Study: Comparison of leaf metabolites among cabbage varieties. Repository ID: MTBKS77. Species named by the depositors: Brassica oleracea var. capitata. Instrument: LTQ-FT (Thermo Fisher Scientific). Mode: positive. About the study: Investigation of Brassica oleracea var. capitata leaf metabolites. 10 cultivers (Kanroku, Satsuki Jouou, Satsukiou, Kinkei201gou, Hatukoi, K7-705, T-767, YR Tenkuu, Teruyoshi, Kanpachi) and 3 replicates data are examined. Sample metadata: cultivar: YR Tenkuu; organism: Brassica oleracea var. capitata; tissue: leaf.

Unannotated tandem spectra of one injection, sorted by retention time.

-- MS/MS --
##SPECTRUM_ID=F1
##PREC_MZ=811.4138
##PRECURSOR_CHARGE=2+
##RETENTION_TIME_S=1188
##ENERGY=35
1221.631(11%)
1165.598(16%)
1164.535(23%)
1065.502(12%)
788.082(19%)
737.076(100%)
736.344(64%)
722.615(20%)
680.136(65%)
666.177(20%)

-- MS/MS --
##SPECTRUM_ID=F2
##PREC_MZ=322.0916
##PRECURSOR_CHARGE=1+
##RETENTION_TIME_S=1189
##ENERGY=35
304.059(23%)
286.148(6%)
275.989(10%)
258.197(3%)
234.133(1%)
226.104(2%)
146.083(100%)

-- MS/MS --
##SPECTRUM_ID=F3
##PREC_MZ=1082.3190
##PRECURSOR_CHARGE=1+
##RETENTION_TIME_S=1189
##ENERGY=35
1056.730(23%)
1054.661(100%)
1038.588(75%)
1011.739(63%)
965.235(74%)
964.277(46%)
933.101(49%)
897.917(32%)
881.481(25%)
738.638(35%)

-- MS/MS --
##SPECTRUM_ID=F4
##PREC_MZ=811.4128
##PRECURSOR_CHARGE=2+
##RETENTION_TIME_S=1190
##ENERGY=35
1165.613(13%)
1164.600(13%)
788.993(8%)
788.258(14%)
737.485(28%)
736.688(100%)
723.082(9%)
681.027(14%)
680.187(44%)
666.160(11%)

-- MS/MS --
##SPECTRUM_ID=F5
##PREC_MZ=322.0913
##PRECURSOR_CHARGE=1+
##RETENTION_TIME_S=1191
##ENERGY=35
304.106(23%)
293.990(1%)
286.102(5%)
276.093(11%)
258.045(3%)
234.184(1%)
226.085(2%)
146.086(100%)
118.074(1%)

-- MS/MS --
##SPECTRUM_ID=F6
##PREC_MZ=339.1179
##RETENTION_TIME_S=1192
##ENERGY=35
323.266(14%)
321.052(100%)
306.899(16%)
304.278(12%)
251.115(15%)
209.960(22%)
177.102(38%)
163.060(20%)
162.165(27%)
146.971(16%)

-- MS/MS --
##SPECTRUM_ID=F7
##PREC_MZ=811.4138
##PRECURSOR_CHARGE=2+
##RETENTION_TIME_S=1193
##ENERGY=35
1221.649(8%)
1165.574(11%)
1164.582(15%)
788.153(16%)
737.471(20%)
736.638(100%)
723.080(10%)
680.510(32%)
679.823(25%)
666.620(7%)

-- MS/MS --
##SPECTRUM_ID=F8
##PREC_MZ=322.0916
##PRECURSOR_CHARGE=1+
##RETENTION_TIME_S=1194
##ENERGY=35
304.104(25%)
286.113(6%)
276.040(10%)
258.142(3%)
234.100(1%)
226.068(1%)
146.111(100%)

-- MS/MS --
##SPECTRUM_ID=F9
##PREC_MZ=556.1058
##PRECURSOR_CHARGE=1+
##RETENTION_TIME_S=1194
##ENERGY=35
543.414(3%)
538.535(1%)
537.616(1%)
534.006(2%)
518.530(3%)
409.921(100%)
248.971(1%)
162.179(11%)

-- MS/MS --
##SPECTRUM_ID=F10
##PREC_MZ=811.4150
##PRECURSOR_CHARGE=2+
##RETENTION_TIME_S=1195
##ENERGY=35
1165.615(21%)
1164.591(21%)
788.142(30%)
737.031(100%)
736.316(66%)
722.690(18%)
681.045(13%)
680.401(44%)
679.755(27%)
666.495(11%)

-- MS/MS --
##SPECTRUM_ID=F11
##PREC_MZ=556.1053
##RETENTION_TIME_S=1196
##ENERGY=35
543.166(3%)
538.246(3%)
537.273(1%)
532.042(4%)
500.171(2%)
480.507(1%)
410.040(100%)
347.071(2%)
248.959(3%)
162.200(13%)

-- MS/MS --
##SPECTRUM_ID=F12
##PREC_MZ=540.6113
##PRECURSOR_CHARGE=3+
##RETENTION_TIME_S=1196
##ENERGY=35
524.501(48%)
523.176(34%)
482.880(49%)
465.012(35%)
413.124(45%)
404.778(100%)
393.477(62%)
378.313(53%)
377.170(55%)
350.331(56%)

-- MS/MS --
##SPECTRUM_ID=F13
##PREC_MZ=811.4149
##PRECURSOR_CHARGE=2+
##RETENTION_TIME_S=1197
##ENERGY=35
1222.599(6%)
1165.580(11%)
1164.563(11%)
793.993(7%)
788.554(11%)
736.830(100%)
722.739(10%)
680.500(28%)
679.748(17%)
666.172(9%)

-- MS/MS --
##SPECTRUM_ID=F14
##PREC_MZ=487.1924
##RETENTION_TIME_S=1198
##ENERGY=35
469.750(2%)
308.098(100%)
262.113(8%)
244.216(2%)

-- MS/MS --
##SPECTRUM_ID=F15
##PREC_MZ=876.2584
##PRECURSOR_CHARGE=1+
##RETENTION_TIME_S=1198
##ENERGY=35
754.683(2%)
713.689(2%)
652.154(10%)
530.969(100%)
439.153(3%)
369.110(76%)
351.119(22%)
346.090(1%)
291.117(3%)
277.114(2%)

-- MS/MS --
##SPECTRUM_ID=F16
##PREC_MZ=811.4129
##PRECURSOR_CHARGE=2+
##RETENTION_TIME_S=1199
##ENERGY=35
1165.563(10%)
1164.611(15%)
1065.525(7%)
788.192(16%)
737.461(18%)
736.598(100%)
722.599(12%)
680.981(10%)
680.111(48%)
666.526(9%)

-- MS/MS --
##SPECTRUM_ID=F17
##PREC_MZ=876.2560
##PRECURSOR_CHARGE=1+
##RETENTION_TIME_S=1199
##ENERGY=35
754.852(2%)
713.700(2%)
651.966(9%)
530.971(100%)
489.925(2%)
438.973(3%)
369.070(76%)
351.144(24%)
291.143(2%)
276.953(2%)

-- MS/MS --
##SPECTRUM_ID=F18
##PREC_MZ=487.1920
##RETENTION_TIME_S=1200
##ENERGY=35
470.013(1%)
469.278(2%)
308.070(100%)
262.131(8%)
244.184(2%)

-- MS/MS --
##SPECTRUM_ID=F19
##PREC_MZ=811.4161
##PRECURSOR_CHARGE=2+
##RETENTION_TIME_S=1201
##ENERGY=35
1165.641(12%)
1164.628(14%)
793.595(10%)
788.166(18%)
737.443(20%)
736.641(100%)
722.627(10%)
680.498(33%)
679.806(22%)
666.094(13%)

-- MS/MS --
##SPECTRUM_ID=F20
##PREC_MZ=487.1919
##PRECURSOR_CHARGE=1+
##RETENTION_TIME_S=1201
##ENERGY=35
469.899(1%)
469.192(1%)
308.088(100%)
262.128(10%)
244.166(2%)

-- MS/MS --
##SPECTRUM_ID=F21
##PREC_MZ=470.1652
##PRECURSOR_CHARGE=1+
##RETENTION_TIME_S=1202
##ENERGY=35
453.077(23%)
452.204(59%)
451.354(28%)
424.793(33%)
405.798(22%)
350.087(27%)
341.091(30%)
324.125(24%)
308.035(100%)
284.211(30%)

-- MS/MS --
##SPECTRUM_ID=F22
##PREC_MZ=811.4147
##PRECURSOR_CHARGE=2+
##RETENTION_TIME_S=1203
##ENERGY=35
1165.558(12%)
1164.578(15%)
793.342(7%)
788.145(15%)
737.549(15%)
736.633(100%)
723.024(7%)
681.073(8%)
680.154(46%)
666.603(8%)

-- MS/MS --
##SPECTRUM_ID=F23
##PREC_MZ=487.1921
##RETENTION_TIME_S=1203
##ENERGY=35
469.914(3%)
308.075(100%)
262.197(9%)
244.123(2%)

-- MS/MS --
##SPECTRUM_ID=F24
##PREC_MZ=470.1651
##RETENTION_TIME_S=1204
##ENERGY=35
460.403(64%)
455.098(36%)
452.027(90%)
434.059(49%)
412.312(60%)
405.659(57%)
370.910(100%)
324.170(35%)
308.091(64%)
272.336(33%)

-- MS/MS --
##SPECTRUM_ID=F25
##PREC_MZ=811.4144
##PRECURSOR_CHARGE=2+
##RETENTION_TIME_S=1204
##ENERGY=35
1222.573(7%)
1165.608(13%)
1164.556(14%)
788.222(18%)
737.431(20%)
736.660(100%)
722.701(14%)
681.037(11%)
680.152(48%)
666.171(11%)

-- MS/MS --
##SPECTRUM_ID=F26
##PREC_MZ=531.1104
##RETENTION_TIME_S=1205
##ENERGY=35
523.371(2%)
513.307(2%)
443.145(2%)
410.075(100%)
369.013(2%)
365.005(4%)
324.094(1%)
283.058(2%)
207.152(2%)
161.927(3%)

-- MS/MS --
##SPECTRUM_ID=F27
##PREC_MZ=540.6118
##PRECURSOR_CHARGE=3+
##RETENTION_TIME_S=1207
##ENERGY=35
736.442(100%)
706.451(40%)
526.971(38%)
486.269(79%)
475.061(94%)
431.310(44%)
424.300(47%)
401.370(30%)
375.436(100%)
366.141(57%)

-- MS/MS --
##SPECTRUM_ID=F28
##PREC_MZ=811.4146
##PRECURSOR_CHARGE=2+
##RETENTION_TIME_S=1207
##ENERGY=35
1165.600(19%)
1164.533(20%)
793.179(10%)
788.159(27%)
737.042(100%)
736.309(74%)
722.619(23%)
680.947(16%)
680.111(77%)
666.521(12%)

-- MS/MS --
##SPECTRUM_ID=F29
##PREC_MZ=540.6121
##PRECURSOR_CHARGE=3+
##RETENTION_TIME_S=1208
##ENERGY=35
736.549(100%)
680.082(7%)
582.649(4%)
525.850(3%)
524.937(4%)
509.858(9%)
491.289(5%)
437.175(4%)
405.415(4%)
393.154(3%)

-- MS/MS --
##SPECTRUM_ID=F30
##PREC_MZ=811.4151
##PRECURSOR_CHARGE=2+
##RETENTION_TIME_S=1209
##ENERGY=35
1165.542(16%)
1164.556(23%)
793.641(12%)
788.174(29%)
737.059(100%)
736.318(79%)
722.592(21%)
680.576(42%)
679.890(47%)
666.090(21%)
